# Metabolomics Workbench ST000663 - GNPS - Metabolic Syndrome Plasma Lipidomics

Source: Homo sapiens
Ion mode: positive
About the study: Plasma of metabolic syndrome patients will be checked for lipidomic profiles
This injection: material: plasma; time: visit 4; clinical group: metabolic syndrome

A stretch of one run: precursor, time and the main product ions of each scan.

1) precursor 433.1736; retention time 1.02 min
Ion m/z,INTENSITY [%]
119.0852,59
120.0890,28
133.0635,19
134.0697,9
135.0803,23
136.0844,13
281.1405,11
282.1421,21
416.2155,100
433.1755,19

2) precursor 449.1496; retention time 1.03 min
Ion m/z,INTENSITY [%]
133.0635,3
238.9781,4
246.2222,15
260.9946,19
282.8872,16
301.0376,25
337.0347,9
358.2374,14
393.0868,88
449.1522,100

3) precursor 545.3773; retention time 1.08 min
Ion m/z,INTENSITY [%]
88.1134,31
184.0738,35
381.1298,100
399.1410,17
423.1403,18
425.1181,13
441.0036,12
443.1832,24
492.3087,9
528.3947,10

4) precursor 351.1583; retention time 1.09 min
Ion m/z,INTENSITY [%]
79.0516,5
193.0649,71
231.0810,19
233.0564,11
259.0782,31
277.0849,100
295.0888,12
319.2453,10
333.2935,10

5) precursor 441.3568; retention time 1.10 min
Ion m/z,INTENSITY [%]
59.0620,100
102.1247,21
149.0227,25
172.9401,27
181.0224,28
214.9592,30
214.9856,53
260.9601,33
283.0439,34
424.3439,42

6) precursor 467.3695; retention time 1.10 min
Ion m/z,INTENSITY [%]
347.1548,74
403.3579,10
407.0597,10
407.1570,17
407.1793,10
413.3324,34
418.2332,15
431.3496,82
449.3436,25
467.3667,100

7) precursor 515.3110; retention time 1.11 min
Ion m/z,INTENSITY [%]
59.0614,16
59.0666,6
119.0297,5
119.0833,8
119.0918,5
120.0896,6
416.2220,10
498.2457,3
498.2631,9
515.3146,100

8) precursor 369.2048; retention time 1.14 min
Ion m/z,INTENSITY [%]
119.0871,13
133.0662,11
173.1281,14
193.0751,30
194.0694,17
234.0676,30
260.0755,27
277.0990,28
278.0879,100
334.2874,13

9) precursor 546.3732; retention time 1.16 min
Ion m/z,INTENSITY [%]
133.0869,7
184.0725,15
185.0751,8
186.0764,4
247.2036,4
528.3293,6
529.3676,9
529.3915,3
537.8551,17
546.3650,100

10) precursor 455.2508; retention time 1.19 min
Ion m/z,INTENSITY [%]
59.0623,80
149.0383,3
339.0330,4
455.2527,100

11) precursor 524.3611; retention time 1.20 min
Ion m/z,INTENSITY [%]
133.0853,12
165.0907,12
265.1646,5
291.2312,4
433.1402,6
452.7789,8
489.3457,11
507.2257,6
515.8441,47
524.3633,100

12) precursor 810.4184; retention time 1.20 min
Ion m/z,INTENSITY [%]
263.1278,12
397.2010,100
414.2265,5
793.5326,4
810.4191,5

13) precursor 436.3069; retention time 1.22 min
Ion m/z,INTENSITY [%]
121.0676,17
133.0862,18
177.1123,13
209.1180,13
247.2069,14
291.2337,16
364.7307,15
383.2875,15
427.7906,61
436.3120,100

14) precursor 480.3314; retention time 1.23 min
Ion m/z,INTENSITY [%]
133.0847,21
223.0652,12
291.2317,13
408.7533,14
420.1816,10
427.3235,14
445.3207,13
463.3452,11
471.8240,38
480.3320,100

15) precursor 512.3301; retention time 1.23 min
Ion m/z,INTENSITY [%]
104.1086,5
125.0014,5
133.0879,5
135.0841,1
184.0732,21
327.1948,2
431.3839,3
441.3723,1
494.3324,6
512.3312,100

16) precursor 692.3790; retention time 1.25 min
Ion m/z,INTENSITY [%]
119.0881,6
149.0247,28
205.0844,36
207.1063,4
263.1280,21
279.1607,75
296.1864,8
397.1992,100
414.2297,4
692.3694,10

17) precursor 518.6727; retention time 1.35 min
Ion m/z,INTENSITY [%]
88.1126,24
104.1090,24
184.0760,100
384.2833,34
438.3777,18
455.1834,60
473.1859,90
483.3194,19
494.3309,19
500.3778,29

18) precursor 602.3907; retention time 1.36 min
Ion m/z,INTENSITY [%]
104.1084,8
184.0730,13
479.1877,12
526.3239,8
542.3007,3
544.3389,100
550.3064,4

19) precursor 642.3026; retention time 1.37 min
Ion m/z,INTENSITY [%]
104.1082,5
343.1916,13
467.1934,4
479.1646,1
479.1893,3
523.2232,9
526.2407,1
526.2650,9
582.2838,34
642.3087,100

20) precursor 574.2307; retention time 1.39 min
Ion m/z,INTENSITY [%]
83.0511,2
135.0209,5
176.0105,17
184.0734,2
204.0407,15
274.0835,3
290.0759,2
304.0962,3
368.0653,27
574.2294,100

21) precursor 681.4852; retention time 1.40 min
Ion m/z,INTENSITY [%]
89.0594,2
134.0884,2
248.2212,1
249.2161,1
292.2332,4
537.3016,2
538.3174,2
664.4523,15
664.4825,3
681.4849,100

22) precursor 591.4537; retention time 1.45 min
Ion m/z,INTENSITY [%]
89.0610,7
133.0858,13
177.1113,8
247.2046,7
248.2085,7
291.2311,13
292.2346,18
448.2598,14
574.2286,25
574.4012,100

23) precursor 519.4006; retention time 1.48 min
Ion m/z,INTENSITY [%]
146.9822,27
313.2746,14
314.2765,38
399.1807,11
459.1881,9
459.2456,19
460.2489,100
465.3636,4
501.3945,12
519.4041,12

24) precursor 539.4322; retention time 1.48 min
Ion m/z,INTENSITY [%]
391.1481,21
405.3690,17
467.3955,11
468.4048,15
486.4004,20
503.4044,45
504.4079,34
521.4180,100
522.4282,14
539.4333,56

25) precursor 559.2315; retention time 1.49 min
Ion m/z,INTENSITY [%]
223.0511,8
271.2050,4
279.1136,5
297.1243,6
335.1762,5
353.1870,4
430.0799,7
486.1419,21
542.2050,100
559.2312,13

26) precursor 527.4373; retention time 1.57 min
Ion m/z,INTENSITY [%]
59.0623,10
104.1082,33
184.0712,12
219.1749,26
220.1725,100
312.1421,23
492.3382,10
502.3357,39
510.3267,89
527.4429,59

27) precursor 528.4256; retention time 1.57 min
Ion m/z,INTENSITY [%]
88.1135,45
104.1072,4
131.0821,2
198.0541,3
279.2338,8
356.2841,5
387.2873,48
478.3209,4
510.3005,18
528.4219,100

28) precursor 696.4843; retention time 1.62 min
Ion m/z,INTENSITY [%]
165.0885,5
227.1267,47
353.2670,13
370.2933,100
696.4749,4

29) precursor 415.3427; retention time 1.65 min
Ion m/z,INTENSITY [%]
89.0605,5
121.0641,13
122.0675,7
133.0858,7
165.0893,10
166.0941,8
210.1209,4
271.1538,41
272.1565,76
398.2965,100

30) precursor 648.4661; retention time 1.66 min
Ion m/z,INTENSITY [%]
89.0590,1
133.0857,3
177.1125,2
184.0727,6
261.2183,2
305.2462,7
491.2787,2
631.4380,20
646.3686,1
648.4641,100
